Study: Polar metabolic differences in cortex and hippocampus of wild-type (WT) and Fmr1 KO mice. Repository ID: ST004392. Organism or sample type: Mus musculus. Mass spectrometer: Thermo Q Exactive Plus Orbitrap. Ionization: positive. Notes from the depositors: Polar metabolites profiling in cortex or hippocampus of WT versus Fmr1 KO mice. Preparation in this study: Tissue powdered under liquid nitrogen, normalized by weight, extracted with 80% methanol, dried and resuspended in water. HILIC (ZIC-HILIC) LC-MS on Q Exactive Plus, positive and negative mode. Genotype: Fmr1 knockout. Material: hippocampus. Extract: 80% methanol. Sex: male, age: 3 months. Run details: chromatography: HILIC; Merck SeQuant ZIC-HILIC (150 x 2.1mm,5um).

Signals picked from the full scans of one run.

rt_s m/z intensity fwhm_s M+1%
747 840.298 1.1e5 12 -
747 739.999 7.7e4 6 -
748 884.470 2.4e5 10 -
748 714.559 1.4e5 36 -
748 739.865 1.3e5 17 -
750 932.943 1.3e5 19 -
750 714.643 1.0e5 12 -
751 124.087 7.8e4 64 -
751 241.154 6.0e4 28 -
754 209.075 1.4e5 31 -
754 884.998 1.3e5 26 -
754 932.720 1.2e5 12 -
755 218.186 4.7e5 42 -
755 988.937 2.1e5 33 -
755 367.134 1.6e5 16 -
755 147.108 7.9e4 16 -
755 232.165 7.9e4 12 -
757 739.965 1.6e5 13 -
757 366.040 8.2e4 15 -
757 101.108 6.3e4 15 -
757 428.275 6.1e4 19 -
758 129.102 5.6e5 22 -
758 988.525 4.6e5 35 -
758 191.103 4.0e5 20 -
758 191.077 3.6e5 26 -
758 358.200 3.3e5 17 -
758 304.066 1.6e5 16 -
758 884.945 1.2e5 25 -
758 148.110 1.1e5 17 -
758 112.076 9.8e4 23 -
758 185.069 9.2e4 19 -
758 212.106 7.3e4 19 -
758 315.187 6.6e4 9 -
760 344.058 4.0e5 19 -
760 840.399 1.5e5 38 -
760 739.897 9.8e4 7 -
760 183.186 6.8e4 22 -
760 172.169 6.7e4 47 -
760 226.086 6.5e4 12 -
760 156.102 6.1e4 6 -
761 125.071 7.1e4 36 -
763 884.787 3.3e5 9 -
763 934.216 9.6e4 15 -
763 130.081 7.4e4 13 -
763 148.097 6.7e4 12 -
763 212.085 5.5e4 15 -
764 210.109 2.0e5 25 -
764 174.124 7.3e4 9 -
764 141.091 5.9e4 13 -
766 884.522 2.8e5 9 -
766 267.059 8.3e4 20 -
766 113.060 6.3e4 13 -
767 250.051 1.8e5 54 -
767 136.084 6.0e4 9 -
767 156.158 5.9e4 12 -
769 255.097 1.3e5 41 -
769 932.887 8.7e4 7 -
769 172.116 7.4e4 17 -
769 109.101 5.6e4 6 -
770 111.056 6.0e4 16 -
772 159.157 6.2e4 7 -
772 131.162 5.6e4 13 -
774 138.074 9.9e4 35 -
774 987.699 9.8e4 13 -
776 884.999 1.2e5 26 -
779 105.074 6.0e4 13 -
779 177.102 5.9e4 10 -
780 840.498 1.2e5 60 -
783 737.938 9.3e4 12 -
786 668.072 1.4e5 10 -
788 884.734 3.5e5 12 -
788 989.114 1.3e5 15 -
788 735.942 1.2e5 10 -
788 933.441 1.1e5 12 -
788 756.949 8.8e4 9 -
789 988.466 4.1e5 12 -
789 739.830 1.3e5 17 -
789 668.251 9.5e4 12 -
789 159.157 6.1e4 10 -
790 933.997 3.9e5 7 -
790 933.886 3.7e5 28 -
790 757.147 1.5e5 13 -
790 932.662 1.2e5 9 -
790 428.275 6.6e4 12 -
792 746.274 9.0e4 12 -
793 116.071 5.2e5 35 -
793 197.101 3.3e5 20 -
793 933.496 2.0e5 31 -
793 386.206 2.0e5 20 -
793 765.308 1.6e5 10 -
793 932.831 1.1e5 17 -
793 709.827 9.9e4 29 -
795 933.941 4.3e5 23 -
795 934.774 1.3e5 10 -
795 219.083 1.2e5 19 -
796 988.583 4.3e5 54 -
796 175.111 2.7e5 28 -
796 884.419 1.5e5 16 -
796 157.108 1.0e5 25 -
796 238.115 7.3e4 20 -
796 114.055 6.5e4 9 -
796 94.066 5.1e4 7 -
798 130.098 5.2e5 28 -
798 219.109 3.2e5 22 -
798 175.125 2.2e5 22 -
798 709.700 1.1e5 23 -
798 934.217 1.0e5 15 -
798 987.642 9.4e4 12 -
798 114.103 7.7e4 19 -
798 987.759 6.9e4 9 -
798 821.848 5.5e4 12 -
799 81.070 5.5e4 53 -
801 989.055 1.9e5 17 -
801 175.129 1.1e5 23 -
801 746.411 8.7e4 13 -
801 199.169 6.9e4 19 -
802 932.718 1.1e5 15 -
802 933.441 6.2e4 12 -
802 161.980 4.9e4 12 -
805 988.407 1.9e5 48 -
806 934.164 1.1e5 17 -
806 738.073 9.8e4 25 -
806 840.549 9.1e4 16 -
806 214.099 6.5e4 38 -
806 105.070 5.1e4 15 -
809 988.525 3.5e5 7 -
809 884.471 1.8e5 13 -
809 668.073 1.2e5 9 -
809 177.102 6.4e4 45 -
809 672.634 5.7e4 9 -
811 934.107 1.7e5 20 -
811 933.383 5.3e4 12 -
812 160.076 4.6e5 79 13
812 202.216 4.8e4 28 -
812 177.958 4.8e4 15 -
814 840.448 8.2e4 19 -
815 158.083 8.2e4 34 -
815 134.118 4.5e4 13 -
817 85.077 5.0e4 28 -
818 691.880 8.1e4 9 -
818 765.346 7.6e4 10 -
820 156.138 4.8e4 12 -
820 274.092 4.4e4 15 -
820 215.223 3.7e4 6 -
821 89.108 4.5e4 12 -
821 99.092 4.5e4 15 -
821 143.154 4.5e4 9 -
821 106.087 4.4e4 10 -
821 757.149 4.2e4 10 -
821 187.096 3.8e4 9 -
822 83.050 4.8e4 19 -
824 934.275 6.7e4 18 -
825 189.135 4.2e5 23 -
825 709.890 5.8e4 19 -
825 152.057 5.6e4 51 -
827 934.162 9.8e4 10 -
827 933.444 6.7e4 19 -
828 884.524 2.1e5 10 -
828 885.104 7.6e4 9 -
830 172.133 5.2e4 31 -
830 182.165 4.3e4 16 -
830 139.050 4.0e4 18 -
831 884.734 2.0e5 16 -
831 988.288 9.1e4 13 -
831 118.091 5.4e4 47 -
831 212.106 4.7e4 12 -
833 884.945 1.1e5 15 -
833 75.056 4.8e4 15 -
834 987.584 8.1e4 16 -
834 201.973 5.2e4 44 -
834 148.060 4.4e4 28 -
834 251.200 4.0e4 10 -
836 79.022 3.5e4 12 -
837 95.050 5.1e4 16 -
839 884.418 1.3e5 4 -
839 161.980 4.9e4 28 -
839 187.096 4.1e4 15 -
840 162.929 4.7e4 22 -
840 139.075 3.8e4 9 -
841 760.195 8.9e4 7 -
841 934.165 7.1e4 9 -
841 120.081 4.8e4 22 -
843 870.080 1.1e5 10 -
843 933.439 9.8e4 13 -
843 140.011 4.5e4 72 -
844 761.509 1.8e5 19 61
844 761.008 9.8e4 12 -
844 813.342 9.7e4 18 -
846 761.383 3.1e5 18 -
846 716.479 1.7e5 31 -
846 716.716 1.4e5 12 -
846 869.936 1.2e5 9 -
846 813.476 8.5e4 15 -
847 811.808 2.0e5 12 136
847 811.942 2.0e5 16 -
847 811.876 1.8e5 23 -
847 761.133 1.6e5 23 -
847 716.539 1.4e5 25 -
847 761.071 1.3e5 16 74
847 869.865 1.0e5 15 -
